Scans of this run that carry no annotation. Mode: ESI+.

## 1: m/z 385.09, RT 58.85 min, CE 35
m/z  intensità
367.1641  100.0
294.9974  65.5
325.0055  59.8
349.0624  42.8
277.1091  21.7
306.9705  8.7
330.9662  7.2
344.7457  6.3
265.0670  4.8
361.9494  3.9

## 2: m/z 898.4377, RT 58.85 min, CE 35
m/z  intensità
559.8705  100.0
880.3658  70.4
560.5168  46.9
852.5532  42.9
576.9578  41.6
835.4654  30.9
690.2807  28.8
881.3091  25.6
662.4735  25.3
577.8819  21.8

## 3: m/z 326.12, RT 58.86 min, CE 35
m/z  intensità
269.2758  100.0
268.2406  35.9
307.9067  31.0
270.1029  20.5
272.0161  18.4
279.9878  12.9
285.1111  10.5
236.8593  8.6
290.3164  7.9
162.8921  5.9

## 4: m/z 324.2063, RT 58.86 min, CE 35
m/z  intensità
269.2869  100.0
288.9277  74.3
271.0405  33.4
307.1367  23.8
268.1847  18.4
259.1057  14.1
162.9963  12.4
277.2685  8.7
252.7650  8.5
288.1201  6.3

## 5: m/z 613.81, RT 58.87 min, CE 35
m/z  intensità
595.2735  100.0
468.0124  51.0
596.4357  40.6
450.1831  39.5
379.2474  36.2
449.2805  32.1
577.8080  29.0
604.1389  27.7
420.4285  27.6
592.9846  26.7

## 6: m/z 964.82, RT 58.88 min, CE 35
m/z  intensità
944.8008  100.0
946.5708  64.1
907.0864  56.1
711.4395  50.9
508.1509  46.9
874.4643  43.7
648.5319  37.1
947.4451  35.7
935.7217  22.3
572.5825  21.9

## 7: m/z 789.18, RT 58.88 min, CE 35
m/z  intensità
642.4682  100.0
624.3668  58.6
771.2482  33.0
651.4091  27.8
641.3423  26.1
752.7797  22.4
699.8242  20.5
770.3553  17.6
609.0104  14.9
692.9963  13.2

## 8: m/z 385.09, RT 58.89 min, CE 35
m/z  intensità
367.1271  100.0
294.9183  55.1
325.0670  40.5
366.3898  38.8
349.1952  26.9
277.1407  23.8
295.9012  5.2
297.0875  5.0
323.3012  4.5
339.2730  4.4

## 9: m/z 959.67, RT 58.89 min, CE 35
m/z  intensità
824.2049  100.0
277.6842  41.6
942.3244  22.4
299.5210  20.5

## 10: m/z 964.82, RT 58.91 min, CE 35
m/z  intensità
870.8922  100.0
939.5496  89.4
850.4549  37.6
945.8807  36.6
752.3969  27.1
517.5375  24.3
802.1266  24.0
321.2840  23.3
728.5486  21.3
946.6979  18.7

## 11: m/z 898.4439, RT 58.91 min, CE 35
m/z  intensità
560.0496  100.0
514.1096  67.1
577.1529  51.9
880.3818  27.3
373.1537  19.7
733.7914  18.8
735.9799  10.0
356.2011  10.0
379.8544  9.4
498.5609  6.1

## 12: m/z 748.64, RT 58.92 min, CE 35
m/z  intensità
731.3524  100.0
614.1653  85.4
699.4625  61.3
586.4235  50.1
576.1444  37.5

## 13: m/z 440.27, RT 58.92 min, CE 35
m/z  intensità
422.1630  100.0
350.8147  18.8
394.3988  17.2
308.6892  15.8
349.7601  14.4
404.2847  13.4
430.8831  11.9
326.2429  11.5
386.9309  10.1
378.6959  9.5

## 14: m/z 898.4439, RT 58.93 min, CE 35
m/z  intensità
561.4200  100.0
500.3303  42.1
737.3737  40.4
827.3167  37.6
784.0023  37.4
578.5666  36.7
543.4166  31.5
374.3201  31.1
525.3671  23.7
881.5231  16.2

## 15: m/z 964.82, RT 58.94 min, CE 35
m/z  intensità
891.3183  100.0
946.4128  97.8
923.9014  96.9
818.7355  77.8
772.1887  76.2
715.3311  75.8
894.6532  51.5
526.3730  38.8
876.5266  37.3
574.8188  30.1

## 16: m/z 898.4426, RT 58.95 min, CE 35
m/z  intensità
560.2328  100.0
836.1220  47.2
577.2571  45.3
881.2736  31.5
834.7573  27.7
415.0969  22.2
489.5482  22.2
694.1825  21.6
373.0527  20.9
868.0866  20.8

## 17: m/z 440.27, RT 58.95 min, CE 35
m/z  intensità
422.1626  100.0
404.2850  39.9
338.2352  31.3
157.0030  24.9
379.2082  23.4
426.3610  20.8
300.2372  19.8
405.2032  19.2
263.1695  17.2
398.3403  17.1

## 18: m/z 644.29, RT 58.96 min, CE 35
m/z  intensità
450.4674  100.0
468.3666  53.3
480.4037  36.1
498.3858  13.9
553.7350  8.7
608.5039  7.9
635.2321  5.6
625.9513  5.0
607.5001  4.7
467.6849  3.8

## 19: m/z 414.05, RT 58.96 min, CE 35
m/z  intensità
395.1402  100.0
324.0952  77.4
396.0537  69.1
294.0939  16.6
245.2029  13.0
342.1508  12.6
135.8792  11.3
367.3580  10.4
353.3999  9.1
365.1049  8.9

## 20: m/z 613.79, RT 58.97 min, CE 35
m/z  intensità
595.5931  100.0
467.0616  49.3
436.4081  24.3
531.4324  21.7
567.3909  20.5
433.2560  19.0
512.2854  18.2
479.3354  16.0
448.3370  15.3
596.4368  15.2

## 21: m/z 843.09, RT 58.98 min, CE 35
m/z  intensità
798.4056  100.0
655.2288  65.7
784.3605  64.1
826.4745  63.3
806.2728  41.8
795.1285  39.8
507.7299  37.3
745.5073  26.3
781.5053  25.3
662.2150  22.6

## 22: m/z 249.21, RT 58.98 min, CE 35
m/z  intensità
172.9701  100.0
231.0375  35.7
114.8738  25.9
175.0126  12.2
189.0844  9.2
207.7906  7.4
213.2545  6.8
193.8015  6.0
203.1962  5.4
191.2424  2.9

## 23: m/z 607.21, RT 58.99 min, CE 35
m/z  intensità
519.0724  100.0
577.7184  71.4
411.2504  62.1
525.4181  47.7
591.4940  44.5
405.9745  33.1
589.5851  20.3
423.1756  15.5
578.5412  15.4

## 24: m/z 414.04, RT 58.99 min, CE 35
m/z  intensità
324.0514  100.0
395.3155  77.5
396.2870  50.0
293.9493  10.4
301.1286  10.2
299.2072  9.5
377.2849  8.3
379.1854  8.2
340.3631  7.0
327.1751  6.9

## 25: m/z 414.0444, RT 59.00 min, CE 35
m/z  intensità
324.0449  100.0
396.2903  46.2
300.2108  15.8
294.0810  9.7
311.1598  9.4
301.1852  8.4
203.0970  7.6
282.1930  7.5
368.2725  6.3
377.2527  6.2

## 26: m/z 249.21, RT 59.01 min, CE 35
m/z  intensità
173.0234  100.0
231.1141  44.4
114.9279  21.1
203.0450  16.9
174.9311  13.4
189.0772  12.0
116.9407  11.3
160.9570  8.7
207.0887  8.7
193.1459  8.5

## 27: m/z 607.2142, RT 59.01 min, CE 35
m/z  intensità
410.2979  100.0
585.1934  85.2
559.2350  67.1
455.0444  59.3
577.2308  44.0
339.0594  40.7
592.4155  36.7
570.1793  33.7
306.8954  32.3
589.3272  31.8

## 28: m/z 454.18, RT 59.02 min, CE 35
m/z  intensità
436.3928  100.0
392.2374  44.1
348.3360  34.1
435.7436  23.7
418.2695  22.9
374.2497  21.4
410.2162  15.8
226.1991  8.5
400.0174  8.2
390.2980  7.0

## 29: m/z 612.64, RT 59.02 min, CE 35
m/z  intensità
466.4770  100.0
594.3989  44.4
595.4802  22.5
448.6545  22.2
441.2897  19.5
378.2957  18.2
602.7809  15.8
497.3810  15.4
436.3324  11.6
428.8038  10.7

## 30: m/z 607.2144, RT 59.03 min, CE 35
m/z  intensità
410.3574  100.0
364.2438  29.4
406.0677  25.9
477.4304  21.9
588.7521  21.5
598.4755  17.2
576.3677  16.8
350.4182  16.2
308.2315  13.6
385.2300  12.3

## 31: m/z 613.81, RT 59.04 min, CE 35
m/z  intensità
493.3453  100.0
466.3140  69.6
541.2076  64.5
450.2469  62.2
583.3566  56.4
569.4170  47.1
420.4011  46.2
572.2228  41.9
524.8995  40.1
545.4050  39.6

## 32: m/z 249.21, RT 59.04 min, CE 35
m/z  intensità
172.9731  100.0
231.0429  24.4
116.8860  11.2
221.1321  11.0
174.9738  7.4
176.9820  5.9
228.1309  5.2
188.9837  4.6
213.1137  3.4
159.1569  2.4

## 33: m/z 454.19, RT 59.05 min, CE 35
m/z  intensità
436.1245  100.0
348.3242  40.8
392.3166  37.1
418.2468  14.7
226.1466  12.3
410.4870  8.5
374.2855  7.5
408.4428  7.5
394.1672  7.1
390.3152  5.1

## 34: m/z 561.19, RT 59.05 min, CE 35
m/z  intensità
507.1514  100.0
500.4810  67.0
398.9771  56.4
543.1923  32.8

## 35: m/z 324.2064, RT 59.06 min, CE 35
m/z  intensità
268.2188  100.0

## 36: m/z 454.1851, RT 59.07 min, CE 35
m/z  intensità
436.3583  100.0
392.2387  43.2
348.1801  26.7
418.2841  15.0
409.7834  14.2
364.1870  14.1
220.2305  13.0
374.1504  12.3
226.1053  11.1
385.8684  10.6

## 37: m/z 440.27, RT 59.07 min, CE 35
m/z  intensità
422.1651  100.0
263.2265  45.3
394.2200  37.6
341.3124  34.7
387.0322  26.6
404.1804  25.7
380.2594  21.6
373.1376  19.8
418.1462  18.5
422.9409  17.2

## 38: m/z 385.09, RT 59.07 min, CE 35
m/z  intensità
367.0559  100.0
295.0212  83.5
325.0669  53.1
349.1583  44.3
277.1576  38.7
366.3797  34.3
259.1656  14.5
269.2484  12.1
307.1512  10.4
279.0533  6.3

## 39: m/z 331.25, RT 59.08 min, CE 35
m/z  intensità
313.1646  100.0
295.2505  82.9
277.2646  15.9
316.2483  4.1
301.1746  3.7
185.0977  3.5
285.1372  3.1
259.3235  3.0
254.8561  2.6
240.9396  2.2

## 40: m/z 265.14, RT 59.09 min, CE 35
m/z  intensità
247.0748  100.0
219.1615  27.0
205.1442  16.8
187.1468  14.1
229.1194  13.8
201.0950  9.5
203.1760  7.1
163.0896  6.2
209.0346  4.4
181.0254  4.2

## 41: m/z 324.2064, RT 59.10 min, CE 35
m/z  intensità
268.2397  100.0
212.0968  5.1
306.1829  2.4

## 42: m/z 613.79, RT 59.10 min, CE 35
m/z  intensità
450.1835  100.0
595.6035  72.1
570.4515  33.7
425.4744  31.2
468.3407  30.6
585.3989  29.2
555.3820  28.7
553.7957  27.7
433.3352  27.1
387.0198  26.8

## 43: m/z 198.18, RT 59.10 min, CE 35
m/z  intensità
180.0722  100.0
96.8867  59.2
81.0124  49.9
82.9401  39.6
110.9495  30.3
107.0163  29.6
162.9855  26.0
120.9160  25.7
128.1159  24.8
167.9124  21.0

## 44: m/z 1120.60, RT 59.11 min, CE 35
m/z  intensità
1084.3756  100.0
878.0182  77.3
581.4397  55.7
509.2396  52.6

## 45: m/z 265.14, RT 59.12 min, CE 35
m/z  intensità
247.1358  100.0
219.1653  28.2
229.0508  15.9
187.2190  13.3
205.0992  12.5
201.1301  11.2
180.9442  11.2
209.0309  9.2
160.9736  5.6
203.0986  5.6

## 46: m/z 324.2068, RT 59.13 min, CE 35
m/z  intensità
268.1804  100.0
212.1464  4.3

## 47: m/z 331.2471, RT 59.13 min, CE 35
m/z  intensità
295.1851  100.0
313.1978  83.4
277.2512  10.5
316.1784  10.4
159.0828  5.0
202.8084  3.0
314.1656  2.3
285.0860  2.3
205.0605  2.1
255.0597  2.1

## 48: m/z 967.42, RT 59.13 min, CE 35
m/z  intensità
335.7176  100.0
573.4018  98.6
864.6913  96.2

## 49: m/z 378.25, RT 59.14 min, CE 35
m/z  intensità
360.2419  100.0
361.2231  44.4
343.0089  39.0
288.2136  38.0
342.2459  36.4
368.7888  28.7
288.9616  15.0
168.9822  14.6
348.1234  13.4
141.1689  11.5

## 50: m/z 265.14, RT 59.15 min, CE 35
m/z  intensità
247.0545  100.0
219.1324  23.6
205.0041  13.5
187.1578  10.6
229.1104  10.1
201.0807  9.5
163.0580  6.1
203.2184  5.1
209.1694  4.6
181.1113  3.1

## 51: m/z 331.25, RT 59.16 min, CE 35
m/z  intensità
313.2147  100.0
295.2722  86.8
241.0564  16.2
237.0634  8.8
301.0343  5.0
316.3619  3.9
267.1120  3.6
275.2014  3.4
296.2984  3.0
182.8346  2.8

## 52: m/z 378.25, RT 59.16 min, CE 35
m/z  intensità
359.9904  100.0
342.7869  32.6
249.0449  22.7
347.2267  20.5
370.3551  19.4
288.1097  19.1
337.1648  15.6
205.1699  12.6
332.2918  12.0
334.2759  11.1

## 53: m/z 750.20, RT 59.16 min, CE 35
m/z  intensità
731.2750  100.0
634.0467  52.6
705.7543  29.4
493.3976  29.1
733.6616  27.1
593.5549  20.5
714.4697  20.5
660.0697  18.3
732.2795  18.1
269.9104  16.4

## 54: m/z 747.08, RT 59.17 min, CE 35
m/z  intensità
711.1513  100.0
703.3310  90.2
649.6071  81.1
585.1907  52.6
479.9439  38.1
729.2999  25.7
630.4294  23.8
484.2457  18.0
647.4114  11.2

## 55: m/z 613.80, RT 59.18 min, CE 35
m/z  intensità
595.1497  100.0
596.3901  59.9
446.8012  39.5
387.8948  39.1
524.4713  34.2
577.4328  29.9
537.4819  27.6
450.6520  26.5
605.2213  25.5
414.9706  24.6

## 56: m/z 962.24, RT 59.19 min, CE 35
m/z  intensità
901.1651  100.0
822.2736  24.3
619.0347  22.7
629.6102  18.5
941.2645  15.6

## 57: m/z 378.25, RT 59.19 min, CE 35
m/z  intensità
360.2021  100.0
361.0162  37.7
288.0341  31.4
343.0535  30.1
342.0057  28.2
329.0756  14.0
336.1894  12.7
163.2021  11.5
337.3307  11.4
330.1530  11.2

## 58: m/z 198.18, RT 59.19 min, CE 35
m/z  intensità
179.9202  100.0
94.9798  71.8
167.9599  53.2
96.9684  51.6
121.0631  51.2
83.0402  46.1
106.8698  42.2
81.0499  36.4
157.0506  26.4
163.0682  24.5

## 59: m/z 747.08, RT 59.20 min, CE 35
m/z  intensità
397.4379  100.0
590.6972  80.9
533.4336  73.0
521.0712  64.2
710.0721  59.6
719.4198  30.5
692.4249  28.2
687.3437  27.4
657.1133  20.1
728.4758  18.5

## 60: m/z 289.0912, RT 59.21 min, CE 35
m/z  intensità
271.0327  100.0
253.0808  34.9
127.0488  32.5
280.1078  19.3
243.1599  15.0
235.0719  11.3
200.0294  11.2
229.1003  10.9
225.1188  7.5
261.1763  7.1

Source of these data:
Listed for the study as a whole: food metagenome, blank sample
Acquired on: LTQ-FT (Thermo Fisher Scientific)
This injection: food: Honey; organism: food metagenome
Title: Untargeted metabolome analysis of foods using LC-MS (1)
